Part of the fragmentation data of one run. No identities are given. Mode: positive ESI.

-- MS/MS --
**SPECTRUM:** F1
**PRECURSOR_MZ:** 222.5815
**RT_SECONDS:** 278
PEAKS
54.035 7.6
56.965 21.5
84.996 4.4
103.007 12.6
121.017 5.6
158.970 7.3
163.018 5.7
170.012 5.2
171.991 3.1
174.985 4.2
176.980 100.0
181.986 7.4
182.012 2.8
184.028 6.8
188.023 12.6
194.991 13.6
199.996 70.2
202.039 14.7

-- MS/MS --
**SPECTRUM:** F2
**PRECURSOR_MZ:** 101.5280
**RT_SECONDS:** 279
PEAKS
56.965 100.0
70.013 16.9
79.018 52.7
88.023 16.9

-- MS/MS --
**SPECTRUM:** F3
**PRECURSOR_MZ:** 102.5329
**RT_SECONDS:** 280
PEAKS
56.965 100.0
70.013 13.4
79.018 47.7
88.023 20.9

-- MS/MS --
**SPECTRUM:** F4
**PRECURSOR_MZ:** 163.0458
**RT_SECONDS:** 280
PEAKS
56.965 7.6
80.945 9.8
84.960 5.0
98.956 3.2
105.034 11.5
116.966 15.9
122.019 7.3
138.034 5.7
139.982 30.0
140.030 100.0
163.046 50.7

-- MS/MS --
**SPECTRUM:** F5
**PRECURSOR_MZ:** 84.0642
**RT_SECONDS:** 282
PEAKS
56.050 100.0

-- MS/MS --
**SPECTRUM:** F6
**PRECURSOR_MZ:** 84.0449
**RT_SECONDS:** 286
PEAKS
56.050 19.1
60.958 0.9
67.030 0.6
84.045 100.0

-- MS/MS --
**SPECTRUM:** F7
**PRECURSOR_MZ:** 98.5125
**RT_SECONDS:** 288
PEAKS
56.965 100.0
70.066 2.1

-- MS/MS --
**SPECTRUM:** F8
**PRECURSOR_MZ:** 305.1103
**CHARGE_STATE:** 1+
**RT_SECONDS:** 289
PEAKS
56.966 6.3
84.960 7.5
216.054 4.4
305.110 100.0

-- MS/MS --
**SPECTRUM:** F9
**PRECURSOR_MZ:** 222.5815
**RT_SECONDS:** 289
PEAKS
54.035 5.1
56.965 11.0
84.996 2.0
103.007 6.4
121.017 2.2
158.970 6.4
163.018 2.8
170.012 2.4
174.985 4.6
176.980 100.0
181.986 7.9
184.028 4.4
188.023 7.8
194.991 12.7
199.996 80.7
202.039 8.6

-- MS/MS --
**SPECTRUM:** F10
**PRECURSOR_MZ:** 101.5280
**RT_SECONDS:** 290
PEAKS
56.965 100.0
70.013 17.1
79.018 51.5
88.023 16.3

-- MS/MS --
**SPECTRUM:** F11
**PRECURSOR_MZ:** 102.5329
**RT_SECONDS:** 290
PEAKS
56.965 100.0
70.013 10.3
79.018 46.5
88.023 22.6

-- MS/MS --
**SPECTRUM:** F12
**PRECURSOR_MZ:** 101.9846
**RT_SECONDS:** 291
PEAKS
56.965 100.0
70.013 14.6
79.018 47.8
88.024 23.6

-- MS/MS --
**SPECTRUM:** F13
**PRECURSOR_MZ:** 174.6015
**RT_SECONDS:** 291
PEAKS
56.965 18.7
58.961 26.3
84.960 100.0
92.950 42.5
99.004 10.7
99.987 23.1
102.971 16.7
113.964 21.1
117.998 9.8
122.019 23.4
123.023 8.3
141.958 14.4
143.997 10.7
148.088 18.4
150.014 9.8
151.017 12.1
159.969 10.7
163.093 10.8

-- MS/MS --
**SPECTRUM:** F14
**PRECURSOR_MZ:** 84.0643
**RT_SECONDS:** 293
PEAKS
56.050 100.0
80.071 3.1

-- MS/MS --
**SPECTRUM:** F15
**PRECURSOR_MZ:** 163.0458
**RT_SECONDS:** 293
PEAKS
80.946 6.8
84.960 5.0
105.034 9.4
116.966 11.1
122.019 8.2
138.034 7.3
139.982 22.0
140.030 100.0
163.046 50.2

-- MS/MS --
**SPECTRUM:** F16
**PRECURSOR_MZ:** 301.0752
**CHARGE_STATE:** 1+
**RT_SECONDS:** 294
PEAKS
56.966 7.8
60.043 4.7
73.033 5.9
84.960 26.0
115.093 5.4
162.920 17.0
236.922 32.5
254.935 10.5
259.939 5.2
301.075 100.0

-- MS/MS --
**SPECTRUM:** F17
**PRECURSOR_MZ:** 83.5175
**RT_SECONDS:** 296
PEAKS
52.329 21.7
56.050 90.3
70.380 100.0
72.870 21.9

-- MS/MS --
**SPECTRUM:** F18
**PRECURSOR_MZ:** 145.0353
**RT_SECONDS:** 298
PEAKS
60.987 5.0
62.930 2.3
78.998 6.4
97.008 10.1
99.004 2.1
104.009 4.2
121.966 5.8
122.019 100.0
145.035 13.4

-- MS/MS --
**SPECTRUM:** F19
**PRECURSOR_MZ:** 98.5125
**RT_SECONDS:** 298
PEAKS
56.965 100.0
70.066 2.4

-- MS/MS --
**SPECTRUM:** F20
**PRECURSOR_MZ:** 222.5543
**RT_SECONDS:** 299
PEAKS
56.965 33.6
82.995 7.6
85.011 5.0
97.992 12.7
113.004 6.1
114.012 5.4
114.037 3.5
116.002 4.5
122.009 7.0
123.017 3.4
158.970 6.1
171.992 7.1
174.985 4.5
176.980 100.0
181.986 8.5
194.991 14.2
199.996 69.8
212.074 3.7

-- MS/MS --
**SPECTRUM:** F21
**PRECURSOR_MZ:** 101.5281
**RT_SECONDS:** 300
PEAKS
56.965 100.0
70.013 16.0
79.018 51.1
88.024 16.3

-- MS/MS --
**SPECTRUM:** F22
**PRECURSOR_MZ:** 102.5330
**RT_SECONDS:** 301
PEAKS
56.965 100.0
70.013 12.0
79.018 41.6
88.024 21.0

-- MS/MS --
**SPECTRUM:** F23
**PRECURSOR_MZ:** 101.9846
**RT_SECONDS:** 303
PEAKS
56.965 100.0
70.013 12.7
79.018 46.6
88.024 23.5

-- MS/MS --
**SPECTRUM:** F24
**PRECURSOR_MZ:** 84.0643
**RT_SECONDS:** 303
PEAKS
56.050 100.0

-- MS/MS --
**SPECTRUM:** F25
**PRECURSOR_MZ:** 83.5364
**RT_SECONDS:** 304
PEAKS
55.650 21.3
56.050 100.0
71.571 57.7

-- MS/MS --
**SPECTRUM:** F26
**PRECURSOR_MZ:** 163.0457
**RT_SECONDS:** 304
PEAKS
80.945 6.7
84.960 4.6
105.034 8.0
116.966 10.2
122.019 6.0
138.034 8.1
139.982 20.1
140.030 100.0
163.046 50.2

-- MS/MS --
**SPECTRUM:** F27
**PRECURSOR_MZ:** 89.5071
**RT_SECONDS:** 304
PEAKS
61.029 25.2
70.066 3.4
72.045 17.8
72.081 100.0

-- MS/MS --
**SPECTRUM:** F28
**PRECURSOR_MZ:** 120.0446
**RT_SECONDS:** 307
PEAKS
102.092 100.0
120.044 6.4

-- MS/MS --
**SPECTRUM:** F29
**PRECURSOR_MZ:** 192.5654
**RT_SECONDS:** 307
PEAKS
56.965 33.8
97.992 4.5
103.007 4.7
105.070 5.7
107.007 4.9
112.000 7.2
121.005 69.8
128.020 6.6
130.010 100.0
133.065 6.8
139.015 18.6
142.019 7.2
144.019 24.0
149.023 15.5
153.026 29.0
158.039 4.6
167.041 6.7
181.057 3.9

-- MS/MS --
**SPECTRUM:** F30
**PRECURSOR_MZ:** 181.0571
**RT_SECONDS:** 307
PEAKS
56.965 100.0
70.942 11.3
84.960 23.6
97.992 14.9
98.976 47.2
111.968 29.6
116.003 4.2
116.973 6.0
116.986 44.1
129.979 4.8
134.996 30.9
135.006 4.3
139.039 10.9
139.963 6.3
140.002 6.2
157.974 5.7
158.012 5.7
181.056 6.1

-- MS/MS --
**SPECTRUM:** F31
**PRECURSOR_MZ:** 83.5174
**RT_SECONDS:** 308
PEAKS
56.050 100.0
57.287 54.9
65.862 52.9
71.550 58.8
72.161 51.4

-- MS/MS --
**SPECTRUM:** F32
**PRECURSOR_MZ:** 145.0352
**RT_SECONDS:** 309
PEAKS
60.987 5.1
62.930 2.0
78.998 7.3
84.960 2.1
97.008 10.2
104.009 4.8
121.966 6.1
122.019 100.0
140.030 2.2
145.035 14.8

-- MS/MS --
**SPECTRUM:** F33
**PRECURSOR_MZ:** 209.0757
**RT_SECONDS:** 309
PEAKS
56.965 13.4
57.071 2.8
59.050 5.2
83.086 2.5
84.960 100.0
85.963 15.8
102.970 18.7
103.007 7.4
120.981 4.5
125.986 14.9
126.990 4.9
143.997 17.5
145.000 9.9
167.013 2.7
175.985 2.1
185.969 7.5
188.023 7.0
202.039 7.3

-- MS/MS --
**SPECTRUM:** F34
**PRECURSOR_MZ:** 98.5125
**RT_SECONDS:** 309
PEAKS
56.965 100.0

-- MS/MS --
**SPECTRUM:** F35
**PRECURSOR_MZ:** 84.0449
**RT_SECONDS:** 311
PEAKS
56.050 19.5
57.071 0.9
67.055 0.7
84.045 100.0

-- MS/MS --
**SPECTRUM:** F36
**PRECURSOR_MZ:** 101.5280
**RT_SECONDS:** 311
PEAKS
56.965 100.0
59.061 2.1
70.013 16.2
79.018 49.1
88.024 15.5

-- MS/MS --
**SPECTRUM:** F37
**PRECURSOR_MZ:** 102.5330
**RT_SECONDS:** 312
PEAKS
56.965 100.0
70.013 10.7
79.018 36.2
88.024 19.7

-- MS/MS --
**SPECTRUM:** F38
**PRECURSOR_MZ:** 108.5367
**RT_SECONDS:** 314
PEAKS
56.965 13.4
67.055 34.0
77.001 8.0
86.007 100.0
88.952 7.2
95.031 9.0
101.857 6.3

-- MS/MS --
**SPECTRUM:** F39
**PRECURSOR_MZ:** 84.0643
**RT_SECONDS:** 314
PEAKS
56.050 100.0

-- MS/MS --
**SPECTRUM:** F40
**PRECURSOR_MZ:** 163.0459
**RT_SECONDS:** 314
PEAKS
80.946 5.7
84.960 3.7
105.034 6.5
116.966 11.0
122.019 5.6
138.035 6.5
139.982 16.8
140.030 100.0
163.046 55.8

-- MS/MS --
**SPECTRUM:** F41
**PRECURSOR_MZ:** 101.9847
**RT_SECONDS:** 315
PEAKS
56.965 100.0
70.013 14.2
79.018 48.3
88.024 25.2

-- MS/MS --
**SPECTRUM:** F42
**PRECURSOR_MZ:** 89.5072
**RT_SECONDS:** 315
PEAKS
61.029 31.0
72.045 10.1
72.081 100.0
87.005 5.2

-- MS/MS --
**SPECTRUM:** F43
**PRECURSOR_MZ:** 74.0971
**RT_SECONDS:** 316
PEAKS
56.050 19.2
57.034 8.4
57.071 1.1
62.930 0.8
74.097 100.0

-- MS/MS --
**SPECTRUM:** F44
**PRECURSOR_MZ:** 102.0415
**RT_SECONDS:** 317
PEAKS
56.965 100.0
70.013 16.8
79.018 47.8
88.024 23.6

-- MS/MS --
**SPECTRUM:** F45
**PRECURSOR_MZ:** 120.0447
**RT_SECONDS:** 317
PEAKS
74.060 6.8
92.050 11.2
96.995 5.8
102.092 100.0
120.044 11.3

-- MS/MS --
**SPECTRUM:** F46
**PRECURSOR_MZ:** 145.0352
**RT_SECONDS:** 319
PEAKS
60.987 4.5
62.930 2.2
78.997 5.5
97.008 10.9
104.009 3.5
121.966 6.7
122.019 100.0
145.035 14.0

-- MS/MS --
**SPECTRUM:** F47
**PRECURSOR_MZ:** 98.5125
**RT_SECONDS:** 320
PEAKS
56.965 100.0

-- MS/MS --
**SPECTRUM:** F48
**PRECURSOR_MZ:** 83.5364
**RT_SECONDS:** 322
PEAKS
51.540 22.4
55.792 25.9
56.050 100.0
67.693 22.1
70.209 54.8
70.213 57.7

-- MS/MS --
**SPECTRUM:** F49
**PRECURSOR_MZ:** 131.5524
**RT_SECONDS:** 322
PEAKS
60.987 3.2
69.070 3.7
78.997 4.2
80.993 4.2
86.097 45.5
97.008 10.9
99.004 51.6
104.009 3.6
122.019 100.0

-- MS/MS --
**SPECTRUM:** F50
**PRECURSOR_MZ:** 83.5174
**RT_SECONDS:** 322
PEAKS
50.773 38.6
56.050 59.5
70.271 40.8
71.799 100.0
73.597 39.2
77.516 44.2

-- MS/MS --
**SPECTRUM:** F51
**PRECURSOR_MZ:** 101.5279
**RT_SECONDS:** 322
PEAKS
56.965 100.0
59.061 2.1
70.013 17.0
79.018 49.8
88.023 15.6

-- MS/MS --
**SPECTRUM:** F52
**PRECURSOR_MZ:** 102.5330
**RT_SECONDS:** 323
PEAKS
56.965 100.0
70.013 11.7
79.018 31.2
88.024 18.0

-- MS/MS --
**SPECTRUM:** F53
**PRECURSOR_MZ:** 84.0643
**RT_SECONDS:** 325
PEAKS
56.050 100.0
67.055 6.4

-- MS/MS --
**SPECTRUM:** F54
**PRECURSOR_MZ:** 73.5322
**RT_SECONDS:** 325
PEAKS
56.050 100.0
56.870 8.3
57.034 36.7
65.685 8.7
70.881 38.3

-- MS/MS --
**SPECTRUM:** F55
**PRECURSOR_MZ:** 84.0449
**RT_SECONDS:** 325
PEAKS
56.050 23.6
71.982 0.7
84.045 100.0

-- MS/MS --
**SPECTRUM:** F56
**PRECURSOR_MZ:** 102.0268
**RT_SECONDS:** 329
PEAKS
56.965 100.0
70.013 12.8
79.018 46.6
88.024 23.0

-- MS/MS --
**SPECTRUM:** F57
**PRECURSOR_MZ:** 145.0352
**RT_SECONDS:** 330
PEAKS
60.987 3.9
62.930 3.2
78.998 6.2
97.008 10.4
104.009 3.9
121.966 6.8
122.019 100.0
140.030 2.2
145.035 16.1

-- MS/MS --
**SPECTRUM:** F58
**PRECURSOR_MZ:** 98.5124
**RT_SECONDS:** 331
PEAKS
56.965 100.0

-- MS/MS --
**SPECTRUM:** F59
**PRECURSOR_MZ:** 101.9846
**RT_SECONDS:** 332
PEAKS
56.965 100.0
70.013 18.0
79.018 46.5
88.023 22.2

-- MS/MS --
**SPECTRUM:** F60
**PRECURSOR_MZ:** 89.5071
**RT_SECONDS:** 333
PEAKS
61.029 23.1
70.066 8.3
72.045 18.6
72.081 100.0

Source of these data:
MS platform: Q Exactive Plus
Run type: pooled QC
Method: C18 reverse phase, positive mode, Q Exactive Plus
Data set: Universtiy of Oklahoma USA soils 2019
Keywords: soil, citizen science
